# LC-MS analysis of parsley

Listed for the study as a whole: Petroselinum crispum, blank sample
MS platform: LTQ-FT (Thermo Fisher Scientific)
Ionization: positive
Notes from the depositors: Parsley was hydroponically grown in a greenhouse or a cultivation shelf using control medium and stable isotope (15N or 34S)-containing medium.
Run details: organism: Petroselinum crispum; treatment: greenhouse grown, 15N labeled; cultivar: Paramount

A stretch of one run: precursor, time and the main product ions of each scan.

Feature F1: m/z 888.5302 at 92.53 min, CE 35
>50%: m/z 531.4470; 693.6599; 744.2737; 830.1177; 872.0905; 873.5219
15-50%: m/z 279.2599; 355.0308; 459.3071; 517.4886; 542.9355; 564.6559; 597.4276; 639.2463; 688.0622; 715.1254; 717.7476; 722.1520; 792.5250; 799.4250; 805.3336; 844.4003

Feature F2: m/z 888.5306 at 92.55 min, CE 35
>50%: m/z 529.4810; 673.4655
15-50%: m/z 655.4446; 870.3293
<15%: m/z 353.4286; 408.0859; 421.1010; 455.0737; 491.4940; 494.9579; 511.3271; 691.6017; 716.1731; 835.5671

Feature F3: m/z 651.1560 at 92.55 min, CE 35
>50%: m/z 271.0740; 519.1479
<15%: m/z 433.1701; 565.1494

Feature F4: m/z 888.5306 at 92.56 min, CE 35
>50%: m/z 529.4504; 530.3486
15-50%: m/z 309.2725; 475.3516; 552.7007; 631.2588; 655.6057; 674.5320; 759.1164; 789.6927; 800.8533; 836.2036; 852.6251
<15%: m/z 512.8943; 569.2940; 602.6988; 629.4429; 636.1985; 638.5942; 661.8021; 699.4344; 783.0266

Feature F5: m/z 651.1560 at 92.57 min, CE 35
>50%: m/z 271.0687; 272.0918; 520.1616
15-50%: m/z 519.0678
<15%: m/z 433.1281; 434.1497; 475.9722; 501.7980; 565.9621

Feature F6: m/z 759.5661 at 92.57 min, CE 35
>50%: m/z 723.2980
15-50%: m/z 465.4240; 476.5470; 527.0021; 535.2537; 577.3045; 579.3998; 671.3826; 683.6536; 721.1834; 740.4708; 741.5554
<15%: m/z 289.3624; 311.0872; 321.3587; 434.3554; 437.4219; 474.4113; 497.5115; 561.4561; 599.4216; 692.3755

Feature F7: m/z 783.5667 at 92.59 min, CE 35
>50%: m/z 503.4742; 504.3906; 522.3682; 738.3843
15-50%: m/z 339.1567; 343.0489; 375.3150; 421.0828; 463.3394; 521.2962; 527.3369; 535.3221; 541.1144; 554.4776; 573.5870; 582.5936; 603.3556; 622.7109; 666.6135; 741.4697; 748.9239; 766.6048

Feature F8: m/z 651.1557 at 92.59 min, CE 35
>50%: m/z 271.0497; 519.1629
<15%: m/z 433.1148; 475.1690; 565.0468

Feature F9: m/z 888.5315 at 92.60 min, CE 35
>50%: m/z 530.4609; 674.4880
15-50%: m/z 438.3354; 476.4633; 692.5726; 701.4907; 759.3362; 844.4001; 871.2768
<15%: m/z 359.1412; 383.2347; 387.3851; 529.4135; 599.7557; 618.3426; 621.0306; 665.4014; 757.6220; 799.9738; 836.7800; 853.7175; 857.4399

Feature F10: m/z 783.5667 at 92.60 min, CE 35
>50%: m/z 623.4650; 767.2000
15-50%: m/z 254.8266; 339.1895; 341.3284; 378.8958; 445.2739; 464.8218; 512.8162; 561.4133; 563.5497; 585.5413; 595.3940; 619.3931; 641.4965; 691.1104; 704.1639; 713.4687; 725.6894; 738.9262; 741.4059; 767.8012

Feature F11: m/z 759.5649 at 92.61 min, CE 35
>50%: m/z 465.0871; 721.3776; 729.5168; 741.6085
15-50%: m/z 377.3593; 462.8919; 489.2327; 497.4061; 535.3381; 544.5478; 545.3950; 557.4961; 559.5438; 562.2565; 575.1318; 575.7656; 597.6231; 649.7401; 653.4464; 723.0206; 723.9037; 725.2504

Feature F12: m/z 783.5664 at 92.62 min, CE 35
>50%: m/z 740.3329; 766.5034
15-50%: m/z 295.7450; 326.8444; 416.1649; 429.7256; 503.3668; 504.6630; 522.5759; 537.0480; 578.2870; 588.4794; 594.7495; 625.2191; 651.7990; 671.6617; 682.5368; 699.4947; 711.5399; 722.7358; 726.6006; 749.3859

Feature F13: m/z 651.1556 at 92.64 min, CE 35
>50%: m/z 271.1663; 519.0652
<15%: m/z 433.0241; 565.0131

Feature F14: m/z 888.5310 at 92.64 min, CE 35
>50%: m/z 429.3629; 529.5576; 530.5496; 587.5031; 621.2878; 637.4067; 707.1028; 753.1481; 857.5847
15-50%: m/z 333.1898; 419.2746; 459.0547; 539.5205; 553.3395; 611.5991; 674.3430; 705.4713; 727.6828; 771.7946; 787.0605; 834.1743; 853.4396

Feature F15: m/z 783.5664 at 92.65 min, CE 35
>50%: m/z 323.2856; 373.0980; 623.0969
15-50%: m/z 314.2623; 429.4163; 455.4334; 485.3847; 487.3978; 505.0087; 513.3486; 521.2100; 556.7729; 595.2842; 605.2463; 609.6235; 616.4709; 643.2852; 655.4940; 711.5803; 753.3546; 767.1551; 767.7835

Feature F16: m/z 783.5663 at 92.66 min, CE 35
>50%: m/z 766.4536
15-50%: m/z 400.9460; 415.3296; 504.2889; 521.2737; 522.9709; 589.3412; 748.5865; 767.4536
<15%: m/z 297.2939; 326.0693; 335.1357; 338.3788; 381.2594; 419.0392; 492.0703; 504.9346; 522.2761; 580.3347; 601.8588; 623.4379; 682.6450

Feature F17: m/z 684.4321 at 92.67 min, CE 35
>50%: m/z 487.4234; 648.8244
15-50%: m/z 666.7256
<15%: m/z 313.2773; 381.4312; 429.1023; 431.1259; 464.8106; 482.1789; 508.2928; 535.0986; 547.2734; 551.9781; 559.7657; 572.5248; 585.3470; 596.6744; 603.9495; 624.2464; 630.8516; 637.3484; 667.4590

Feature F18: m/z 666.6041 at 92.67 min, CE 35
>50%: m/z 311.3757; 648.3382
15-50%: m/z 241.0329; 309.1818; 321.1362; 380.3282; 426.0229; 447.1654; 465.2886; 478.9009; 488.4048; 504.4880; 578.2352; 582.0624; 591.6088; 606.7975; 608.9077; 619.9821; 634.7178; 649.1872
<15%: m/z 415.8268; 611.1288

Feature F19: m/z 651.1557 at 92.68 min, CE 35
>50%: m/z 271.0585; 272.1813; 520.1830
15-50%: m/z 519.0789
<15%: m/z 433.2750; 476.0955; 566.2617; 633.5526

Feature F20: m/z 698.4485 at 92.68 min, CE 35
>50%: m/z 501.3679
15-50%: m/z 645.5012; 663.3165; 680.4349
<15%: m/z 307.1795; 309.1227; 311.2729; 337.3959; 342.2285; 376.9414; 405.1393; 421.4406; 487.2704; 498.3976; 500.2290; 550.6009; 623.6660; 627.7664; 656.8560; 662.3051; 668.3043; 670.5619

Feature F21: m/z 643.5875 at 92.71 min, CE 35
>50%: m/z 625.6876
15-50%: m/z 211.1455; 286.0330; 295.1117; 312.8683; 331.1324; 337.4061; 347.4227; 395.3585; 420.3145; 429.9377; 455.0931; 483.3864; 499.1974; 526.2679; 562.3919; 578.7382; 596.9988; 607.4992; 609.2455; 611.5049; 624.9413

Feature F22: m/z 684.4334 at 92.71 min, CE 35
>50%: m/z 649.2009; 666.4613
15-50%: m/z 304.1405; 381.4144; 384.4517; 393.0712; 395.2370; 404.7392; 420.7255; 429.2072; 446.3152; 455.8589; 464.0979; 487.2922; 504.6635; 537.5067; 621.0455; 626.3539; 630.4938; 638.4750; 665.3625; 667.2424

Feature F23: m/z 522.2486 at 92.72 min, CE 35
>50%: m/z 505.1151
15-50%: m/z 270.3296; 297.3362; 504.4667
<15%: m/z 273.0275; 337.3370; 362.2761; 445.7344; 473.7723; 481.5283; 487.0375; 491.0958; 503.4026; 505.7554

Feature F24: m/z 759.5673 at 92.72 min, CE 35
>50%: m/z 503.2313; 535.5104; 575.4676; 577.4840; 595.4102; 597.6458; 669.1130; 699.1754; 730.9061; 741.1830
15-50%: m/z 328.3761; 383.4727; 398.1768; 413.3438; 430.2040; 473.3057; 477.4847; 506.5523; 523.2413; 539.2205; 615.4592; 631.2302

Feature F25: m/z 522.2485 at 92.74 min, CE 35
>50%: m/z 504.4426; 505.2158
<15%: m/z 269.8873; 301.2548; 335.3087; 358.0947; 395.4338; 409.7581; 421.1943; 460.2156; 462.3317; 503.7875; 506.0565; 520.1538

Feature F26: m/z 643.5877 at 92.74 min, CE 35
>50%: m/z 625.4177
15-50%: m/z 322.9637; 427.9992; 445.9496; 501.5012; 511.3218; 599.9006; 612.1994; 626.3541
<15%: m/z 326.1936; 391.3252; 488.5073; 515.2404; 517.5494; 525.7040; 528.5445; 549.2410; 551.5056; 555.0082; 562.1638; 569.1020; 608.3030

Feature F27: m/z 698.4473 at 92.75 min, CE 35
>50%: m/z 501.5125
15-50%: m/z 645.4105
<15%: m/z 269.1799; 311.1696; 344.3235; 409.4827; 534.1021; 536.1810; 539.7246; 548.4841; 564.4792; 599.8548; 600.6684; 608.2212; 634.4362; 652.7592; 662.4675; 663.4705; 680.2186; 698.4479

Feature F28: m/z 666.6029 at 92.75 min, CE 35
>50%: m/z 648.3825; 649.2849
15-50%: m/z 311.2407; 371.9956; 386.4125; 394.3814; 412.2841; 415.9091; 504.0126; 576.2328; 620.3747
<15%: m/z 293.1141; 374.4128; 397.1653; 407.0618; 429.2707; 435.3015; 506.7599; 564.6025; 622.2237; 631.4239; 635.0085

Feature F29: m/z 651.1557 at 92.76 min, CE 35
>50%: m/z 271.0909; 272.1146; 520.0928
15-50%: m/z 519.1844
<15%: m/z 433.0322; 434.1396; 566.2037; 633.6688; 634.5328

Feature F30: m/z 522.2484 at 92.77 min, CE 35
>50%: m/z 503.4598; 505.1675
15-50%: m/z 462.0055; 504.4108
<15%: m/z 241.2490; 243.3090; 271.1696; 277.0628; 299.1534; 316.3651; 346.0014; 363.3066; 371.0666; 412.7714; 419.3138; 432.4445; 433.2515; 460.0826; 463.2878; 486.4333; 507.0875; 519.9816

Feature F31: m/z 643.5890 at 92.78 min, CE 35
>50%: m/z 625.3849
15-50%: m/z 271.1171; 310.0721; 377.2080; 392.9534; 447.2128; 479.2939; 491.5242; 495.5973; 507.5900; 511.3778; 533.4992; 542.2699; 556.6069; 569.1273; 580.4289; 597.4589; 598.1044; 600.6412; 606.8884; 624.4501; 626.0547

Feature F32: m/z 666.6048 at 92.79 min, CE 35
>50%: m/z 648.5096; 649.2556
15-50%: m/z 258.1617; 278.8903; 311.3021; 438.3113; 494.4973; 504.1661; 511.3073; 527.2436; 530.0137; 532.1471; 534.3517; 535.3249; 541.2708; 563.3905; 566.4811; 579.2364; 592.4416; 599.4896; 631.2044; 635.2623

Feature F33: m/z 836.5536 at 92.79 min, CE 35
>50%: m/z 539.3063; 575.6348; 801.5080
15-50%: m/z 337.3445; 563.4485; 593.3337; 819.1995
<15%: m/z 321.1946; 364.1487; 409.4256; 452.4969; 522.3559; 525.4920; 537.4557; 573.6042; 605.3759; 609.9536; 674.4976; 747.3290; 779.5491; 790.3546; 818.4061

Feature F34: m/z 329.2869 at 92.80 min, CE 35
>50%: m/z 311.1177
<15%: m/z 133.0580; 180.8714; 252.9126; 255.0587; 269.2605; 283.0569; 292.9962; 297.2651; 301.1499; 312.0228

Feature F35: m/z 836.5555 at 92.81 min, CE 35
>50%: m/z 313.3317; 539.3478; 575.4719
15-50%: m/z 337.3318; 563.1539; 801.3167
<15%: m/z 263.2196; 315.0674; 355.3069; 363.1607; 486.2173; 488.8764; 511.2296; 527.4973; 593.3835; 674.1088; 688.1846; 690.5382; 748.5589; 783.8378; 804.5494; 819.4133

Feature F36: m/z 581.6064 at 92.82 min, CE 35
>50%: m/z 563.3639
15-50%: m/z 465.2975; 521.4168; 545.3200; 549.0595; 564.3924
<15%: m/z 185.0815; 235.0725; 287.1817; 347.2361; 349.2559; 373.1895; 374.1385; 381.2627; 397.0788; 407.2573; 417.3211; 429.3375; 497.3256; 507.2931; 523.3815; 537.3616

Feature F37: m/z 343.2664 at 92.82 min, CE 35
>50%: m/z 325.3753
<15%: m/z 123.0340; 297.1680; 301.3242; 307.3541

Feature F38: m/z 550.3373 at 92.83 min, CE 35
>50%: m/z 505.1599
15-50%: m/z 296.3025; 514.2979; 532.4857
<15%: m/z 204.0204; 223.0095; 240.0217; 254.9163; 297.3096; 363.6536; 371.0435; 384.9196; 420.4427; 437.0433; 443.2845; 482.8463; 491.4225; 497.2291; 506.4362; 521.8890; 531.6407; 533.4691

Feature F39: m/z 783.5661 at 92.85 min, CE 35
>50%: m/z 521.4280
15-50%: m/z 503.5122; 523.3571; 589.2497; 649.4140; 729.5013; 765.2121
<15%: m/z 343.3969; 373.1178; 429.0651; 448.1335; 532.7516; 577.4795; 585.5181; 593.6257; 601.4764; 617.2080; 621.2176; 623.2941; 682.6263; 687.1428; 737.0828

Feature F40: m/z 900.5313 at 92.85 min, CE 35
>50%: m/z 518.0001; 614.2430; 669.6442; 720.7209; 870.1236
15-50%: m/z 291.1487; 326.2807; 384.1243; 443.9968; 461.7189; 463.3090; 490.5007; 503.9097; 587.3200; 594.2866; 596.4164; 646.5737; 659.4747; 703.2770; 718.5547; 738.5738; 883.1592

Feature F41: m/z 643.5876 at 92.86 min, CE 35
>50%: m/z 626.6309
15-50%: m/z 191.0214; 459.3359; 584.9223
<15%: m/z 205.0353; 227.1786; 352.8890; 371.1992; 500.4971; 506.5362; 511.1370; 513.4263; 515.5281; 547.4559; 554.8332; 583.2333; 589.3549; 602.2043; 608.4100; 612.5143; 614.0594; 627.5884

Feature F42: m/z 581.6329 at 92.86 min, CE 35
>50%: m/z 563.2784
15-50%: m/z 367.1815; 417.2526; 431.1889; 507.0883; 521.3134; 523.3917; 535.3883; 537.4322; 550.0612; 564.2562
<15%: m/z 221.1321; 331.0526; 355.3704; 366.1746; 381.2172; 401.3132; 419.2772; 461.2170; 522.2513; 545.1847; 549.0981

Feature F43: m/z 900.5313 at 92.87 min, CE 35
>50%: m/z 620.3712; 718.8010; 883.4305
15-50%: m/z 369.6660; 376.2465; 385.2666; 537.5612; 545.3640; 601.6692; 615.3942; 634.6790; 660.6738; 669.5627; 671.1047; 687.2943; 699.4572; 705.7382; 707.3225; 711.2269; 721.1257; 843.8694; 871.4238

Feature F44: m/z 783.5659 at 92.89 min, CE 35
>50%: m/z 503.4971
15-50%: m/z 300.2615; 338.9067; 437.3503; 521.3075; 588.4543; 599.4459; 617.4550; 723.6714; 747.4078; 765.6334
<15%: m/z 345.1402; 349.2771; 373.1622; 377.4361; 455.1696; 477.3483; 621.2717; 685.3416; 709.2328; 730.2011; 764.6204

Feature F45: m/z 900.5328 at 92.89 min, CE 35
>50%: m/z 547.5359; 567.1927; 706.4022; 735.5585; 842.5625; 883.3970
15-50%: m/z 431.2667; 465.5671; 466.3010; 507.5478; 509.2463; 541.2244; 592.0744; 625.7335; 635.4663; 681.4256; 716.0839; 718.4969; 720.5747; 756.1949; 784.5499; 794.4343

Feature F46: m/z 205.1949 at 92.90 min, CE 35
>50%: m/z 135.0460; 148.9991
15-50%: m/z 95.0137; 109.0699; 121.0213; 123.0485; 163.1085
<15%: m/z 80.9512; 107.0225; 177.0471; 187.1371

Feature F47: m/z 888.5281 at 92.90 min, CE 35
>50%: m/z 529.2162
15-50%: m/z 326.7184; 352.3577; 487.3720; 592.6810; 607.2688; 655.3179; 673.3867; 691.4293; 706.6085; 707.2835; 754.2545; 844.0185; 845.3593
<15%: m/z 337.2590; 409.3721; 505.0771; 652.1988; 660.7014; 694.4626; 704.3476; 735.6329

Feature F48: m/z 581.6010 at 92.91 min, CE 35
>50%: m/z 563.4766
15-50%: m/z 523.3080; 545.5127; 564.3161
<15%: m/z 287.2122; 287.9855; 345.0604; 395.2165; 399.2528; 407.1740; 409.1994; 411.2672; 415.2355; 417.0778; 418.1281; 423.4045; 481.3538; 483.4587; 493.4183; 507.2996; 521.3254; 549.2825

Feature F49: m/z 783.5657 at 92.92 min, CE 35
>50%: m/z 521.4792; 621.5817; 765.3986
15-50%: m/z 309.2880; 397.3039; 405.8442; 439.0911; 503.0433; 503.6591; 541.3210; 599.3060; 603.4003; 620.6609; 651.3481; 712.0136; 719.0741; 722.7872; 725.5792; 737.3155; 746.6741; 751.3598; 764.0290

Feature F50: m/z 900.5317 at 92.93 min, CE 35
>50%: m/z 281.1350; 770.2385; 835.3346
15-50%: m/z 292.1031; 405.2943; 417.2839; 505.5064; 659.2847; 686.2363; 734.0677; 740.5308; 760.6408; 769.4251; 784.4545; 800.2786; 808.0228; 860.0778; 868.4686; 880.9067; 881.7374; 882.7813; 883.5590

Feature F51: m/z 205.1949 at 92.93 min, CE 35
>50%: m/z 135.0317; 149.0712
15-50%: m/z 94.9991; 108.9812; 121.0057; 123.0603; 163.1689
<15%: m/z 81.0328; 107.0827; 111.0459; 177.1560

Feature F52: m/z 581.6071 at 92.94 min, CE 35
>50%: m/z 563.4154; 564.2643
15-50%: m/z 339.2750; 414.7631; 449.2357; 521.3860
<15%: m/z 210.9677; 307.3585; 311.3389; 332.2819; 333.2090; 395.1957; 399.4305; 423.1512; 441.3647; 499.6927; 515.1032; 517.5801; 527.4915; 535.3295; 536.3743; 579.9221

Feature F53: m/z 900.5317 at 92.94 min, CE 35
>50%: m/z 405.0635; 425.2714; 463.2865; 465.4774; 507.4760; 634.6840; 659.5628; 731.5515; 784.2814; 815.3719; 841.7437; 854.5274; 856.9060; 883.2338
15-50%: m/z 280.8038; 671.7263; 688.7708; 701.6707; 707.8773; 719.4895; 738.6594; 787.2337

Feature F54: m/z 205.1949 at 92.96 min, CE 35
>50%: m/z 135.0940; 149.0214
15-50%: m/z 95.0114; 109.0598; 121.0388; 122.9756; 163.0598
<15%: m/z 80.9975; 107.0372; 177.0571; 187.0431

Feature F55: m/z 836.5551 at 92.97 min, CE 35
>50%: m/z 313.3338; 539.1955; 563.3742; 575.5636
15-50%: m/z 337.1625; 801.5353; 819.5382
<15%: m/z 355.0124; 488.9641; 573.3041; 593.3773; 605.6155; 608.4114; 620.4916; 680.5729; 686.7501; 694.3494; 777.3328; 780.5273; 790.0103; 790.7488; 818.6030

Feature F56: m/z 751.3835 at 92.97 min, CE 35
>50%: m/z 589.3071
15-50%: m/z 571.3195
<15%: m/z 733.2385

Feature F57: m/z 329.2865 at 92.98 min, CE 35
>50%: m/z 311.1636
15-50%: m/z 250.9968; 252.9124
<15%: m/z 98.9677; 156.8716; 181.1865; 187.1339; 196.9140; 215.1736; 229.1721; 255.1157; 271.1972; 283.3345; 293.2341; 297.2254; 310.2464; 312.1771

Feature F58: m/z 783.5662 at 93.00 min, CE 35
>50%: m/z 623.3928
15-50%: m/z 344.2010; 387.8116; 389.2643; 405.2441; 455.2070; 504.2668; 523.5393; 545.8655; 555.4581; 571.3287; 579.4617; 605.6812; 621.4847; 739.4457; 767.1036
<15%: m/z 354.3664; 435.3183; 451.3430; 495.3329; 635.6046; 752.4141

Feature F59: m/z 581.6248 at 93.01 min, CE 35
>50%: m/z 563.4422
15-50%: m/z 287.1124; 413.1077; 521.3621; 545.2884; 564.4018
<15%: m/z 252.7249; 269.0044; 313.1060; 353.2241; 377.3854; 393.0755; 407.2643; 409.3815; 417.1518; 447.1913; 449.3084; 463.2652; 477.2429; 482.9683; 507.2265; 535.2465

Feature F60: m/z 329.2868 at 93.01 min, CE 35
>50%: m/z 311.2711
15-50%: m/z 251.0194; 252.9842
<15%: m/z 136.9910; 177.0359; 183.1594; 229.0359; 241.0509; 255.1830; 283.1693; 287.3514; 293.1266; 297.2086; 312.2452

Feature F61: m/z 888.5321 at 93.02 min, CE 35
>50%: m/z 529.4105; 552.5325; 738.3677; 756.7488; 814.5102; 842.2885; 870.5712
15-50%: m/z 434.1614; 526.6998; 541.3323; 547.4815; 550.0587; 573.4880; 592.5380; 673.5437; 690.5434; 706.7253; 718.1893; 740.0797; 823.4404; 830.5482; 844.7311

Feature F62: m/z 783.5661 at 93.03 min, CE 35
>50%: m/z 503.2557; 622.1498; 766.2239
15-50%: m/z 364.3714; 401.8928; 407.3949; 451.3602; 458.9618; 463.2349; 486.3688; 504.3256; 521.1879; 522.5453; 548.8199; 588.4508; 604.1097; 667.6973; 704.8453; 717.6293; 723.6944; 729.4591; 746.9056

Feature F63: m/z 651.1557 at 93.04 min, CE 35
>50%: m/z 271.1230; 519.1783
<15%: m/z 433.1185; 565.1727
